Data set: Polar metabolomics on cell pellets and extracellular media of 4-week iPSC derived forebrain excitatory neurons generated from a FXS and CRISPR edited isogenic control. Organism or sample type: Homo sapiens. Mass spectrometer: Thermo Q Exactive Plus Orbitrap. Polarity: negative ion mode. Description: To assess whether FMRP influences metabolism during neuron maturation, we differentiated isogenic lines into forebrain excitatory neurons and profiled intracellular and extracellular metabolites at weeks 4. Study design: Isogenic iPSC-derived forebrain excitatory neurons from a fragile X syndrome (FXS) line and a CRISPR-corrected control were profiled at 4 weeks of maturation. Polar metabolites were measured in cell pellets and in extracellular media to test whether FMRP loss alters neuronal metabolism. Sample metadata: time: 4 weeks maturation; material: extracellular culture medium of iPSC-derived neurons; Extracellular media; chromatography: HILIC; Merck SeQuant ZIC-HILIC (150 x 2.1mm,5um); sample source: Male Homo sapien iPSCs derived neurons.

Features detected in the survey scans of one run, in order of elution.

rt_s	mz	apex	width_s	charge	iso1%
252	188.057	6.6e5	7	-	-
252	156.056	6.3e5	7	-	-
252	201.078	6.3e5	7	-	-
252	191.057	6.1e5	7	-	-
252	166.061	6.1e5	7	-	-
252	203.093	6.0e5	7	-	-
252	89.013	5.8e5	7	-	-
252	178.061	5.8e5	7	-	-
252	119.060	5.8e5	7	-	-
252	196.062	5.8e5	7	-	-
252	159.030	5.7e5	7	-	-
252	162.078	5.6e5	7	-	-
252	158.071	5.5e5	7	-	-
252	147.030	5.5e5	7	-	-
252	135.067	5.5e5	7	-	-
252	115.014	5.5e5	6	-	-
252	113.034	5.4e5	7	-	-
252	212.094	5.4e5	7	-	-
252	191.093	5.4e5	7	-	-
252	160.062	5.4e5	7	-	-
252	139.050	5.2e5	7	-	-
252	228.089	5.2e5	3	1	1
252	127.050	5.1e5	7	-	-
252	151.050	5.1e5	7	-	-
252	155.035	5.1e5	7	-	-
252	158.035	4.9e5	7	-	-
252	143.035	4.9e5	6	-	-
252	169.051	4.8e5	7	-	-
252	100.998	4.7e5	6	-	-
252	200.057	4.7e5	7	-	-
252	98.035	4.7e5	7	-	-
252	104.024	4.6e5	7	-	-
252	151.062	4.6e5	7	-	-
252	142.040	4.5e5	7	-	-
252	239.105	4.4e5	3	1	2
252	176.057	4.3e5	7	-	-
252	179.057	4.3e5	7	-	-
252	237.089	4.3e5	3	-	-
252	110.024	4.3e5	9	-	-
252	94.029	4.3e5	7	-	-
252	199.073	4.2e5	7	-	-
252	188.093	4.1e5	7	-	-
252	211.073	4.1e5	7	-	-
252	230.105	4.1e5	3	-	-
252	205.073	4.0e5	7	-	-
252	137.046	4.0e5	7	-	-
252	135.019	4.0e5	7	-	-
252	97.003	3.9e5	6	-	-
252	140.046	3.9e5	7	-	-
252	162.030	3.9e5	7	-	-
252	203.057	3.8e5	7	-	-
252	177.041	3.7e5	7	-	-
252	226.073	3.7e5	3	-	-
252	185.046	3.7e5	7	-	-
252	243.100	3.7e5	3	-	-
252	199.062	3.6e5	7	-	-
252	79.029	3.6e5	7	-	-
252	115.050	3.6e5	7	-	-
252	176.082	3.6e5	7	-	-
252	176.046	3.5e5	7	-	-
252	255.100	3.4e5	3	-	-
252	182.046	3.4e5	7	-	-
252	241.084	3.4e5	3	-	-
252	115.029	3.2e5	7	-	-
252	229.084	3.1e5	3	-	-
252	170.046	3.0e5	6	-	-
252	224.094	3.0e5	3	-	-
252	180.077	2.9e5	7	-	-
252	117.045	2.9e5	7	-	-
252	197.083	2.9e5	6	-	-
252	144.019	2.9e5	7	-	-
252	73.016	2.8e5	7	-	-
252	100.003	2.8e5	7	-	-
252	153.030	2.8e5	7	-	-
252	223.073	2.7e5	3	-	-
252	149.035	2.7e5	7	-	-
252	124.014	2.7e5	6	-	-
252	252.100	2.5e5	3	-	-
252	232.084	2.5e5	3	-	-
252	217.073	2.5e5	6	-	-
252	242.105	2.5e5	5	-	-
252	84.019	2.5e5	6	-	-
252	230.068	2.5e5	3	-	-
252	240.089	2.5e5	3	-	-
252	146.046	2.5e5	6	-	-
252	94.040	2.4e5	7	-	-
252	227.104	2.4e5	4	-	-
252	108.032	2.4e5	7	-	-
252	119.048	2.4e5	6	-	-
252	251.105	2.4e5	3	-	-
252	187.098	2.4e5	7	-	-
252	190.062	2.3e5	6	-	-
252	212.057	2.3e5	7	-	-
252	96.044	2.3e5	7	-	-
252	187.073	2.2e5	6	-	-
252	119.035	2.2e5	7	-	-
252	141.030	2.2e5	7	-	-
252	93.045	2.2e5	7	-	-
252	220.084	2.2e5	5	-	-
252	125.071	2.1e5	9	-	-
252	244.084	2.1e5	3	-	-
252	126.030	2.1e5	7	-	-
252	72.992	2.1e5	6	-	-
252	137.071	2.1e5	7	-	-
252	215.093	2.1e5	9	-	-
252	192.077	2.0e5	7	-	-
252	106.043	2.0e5	6	-	-
252	201.089	2.0e5	7	-	-
252	219.088	2.0e5	9	-	-
252	141.066	2.0e5	9	-	-
252	181.072	2.0e5	6	-	-
252	182.056	1.9e5	6	-	-
252	214.109	1.9e5	7	-	-
252	112.003	1.9e5	6	-	-
252	126.019	1.9e5	7	-	-
252	155.045	1.9e5	7	-	-
252	226.109	1.9e5	3	-	-
252	266.116	1.9e5	5	-	-
252	174.030	1.9e5	6	-	-
252	152.082	1.9e5	7	-	-
252	253.085	1.9e5	3	-	-
252	267.100	1.8e5	6	-	-
252	180.041	1.8e5	6	-	-
252	199.098	1.8e5	7	-	-
252	127.014	1.8e5	6	-	-
252	85.003	1.8e5	6	-	-
252	257.116	1.8e5	3	-	-
252	178.073	1.8e5	6	-	-
252	238.073	1.7e5	4	-	-
252	168.041	1.7e5	7	-	-
252	240.100	1.7e5	3	-	-
252	153.066	1.7e5	7	-	-
252	194.056	1.7e5	6	-	-
252	278.116	1.7e5	3	-	-
252	139.014	1.7e5	7	-	-
252	149.082	1.6e5	9	-	-
252	269.116	1.6e5	5	-	-
252	139.061	1.6e5	7	-	-
252	215.068	1.6e5	6	-	-
252	215.104	1.6e5	6	-	-
252	222.078	1.6e5	3	1	4
252	264.101	1.6e5	4	-	-
252	249.089	1.5e5	3	-	-
252	259.095	1.5e5	4	-	-
252	285.111	1.5e5	3	-	-
252	282.111	1.5e5	5	-	-
252	85.039	1.5e5	4	-	-
252	227.068	1.5e5	3	-	-
252	234.099	1.4e5	3	-	-
252	217.084	1.4e5	6	-	-
252	253.121	1.4e5	4	-	-
252	215.057	1.4e5	6	-	-
252	126.066	1.4e5	6	-	-
252	112.014	1.3e5	7	-	-
252	270.111	1.3e5	4	-	-
252	246.100	1.3e5	6	-	-
252	231.088	1.2e5	4	-	-
252	238.085	1.2e5	4	-	-
252	257.079	1.2e5	6	-	-
252	236.094	1.2e5	4	-	-
252	273.111	1.2e5	4	-	-
252	280.132	1.2e5	4	-	-
252	281.116	1.1e5	6	-	-
253	216.089	6.9e5	7	-	-
253	218.068	2.2e5	7	-	-
253	213.078	2.0e5	7	-	-
253	197.057	1.4e5	6	-	-
253	168.077	1.3e5	6	-	-
258	110.975	3.6e5	12	-	-
258	145.013	1.9e5	12	-	-
259	239.105	1.5e5	4	-	-
259	198.088	1.3e5	15	-	-
261	259.120	5.1e5	19	-	-
262	129.055	7.5e5	25	-	-
262	225.089	4.6e5	3	-	-
262	76.969	4.6e5	22	-	-
262	228.089	3.6e5	3	-	-
262	117.019	3.6e5	7	-	-
262	193.072	3.6e5	23	-	-
262	237.089	2.8e5	3	-	-
262	241.084	2.6e5	3	-	-
262	239.105	2.5e5	3	-	-
262	243.100	2.4e5	3	-	-
262	230.104	2.3e5	3	-	-
262	229.084	2.2e5	4	-	-
262	242.105	2.2e5	3	-	-
262	255.100	2.1e5	4	-	-
262	226.073	2.0e5	4	-	-
262	249.055	2.0e5	17	-	-
262	224.094	2.0e5	3	-	-
262	143.035	1.9e5	7	-	-
262	223.074	1.8e5	3	-	-
262	172.051	1.8e5	7	-	-
262	170.046	1.7e5	7	-	-
262	230.068	1.6e5	3	-	-
262	227.105	1.6e5	8	-	-
262	269.116	1.6e5	3	-	-
262	190.062	1.6e5	7	-	-
262	197.083	1.5e5	7	-	-
262	251.105	1.5e5	3	-	-
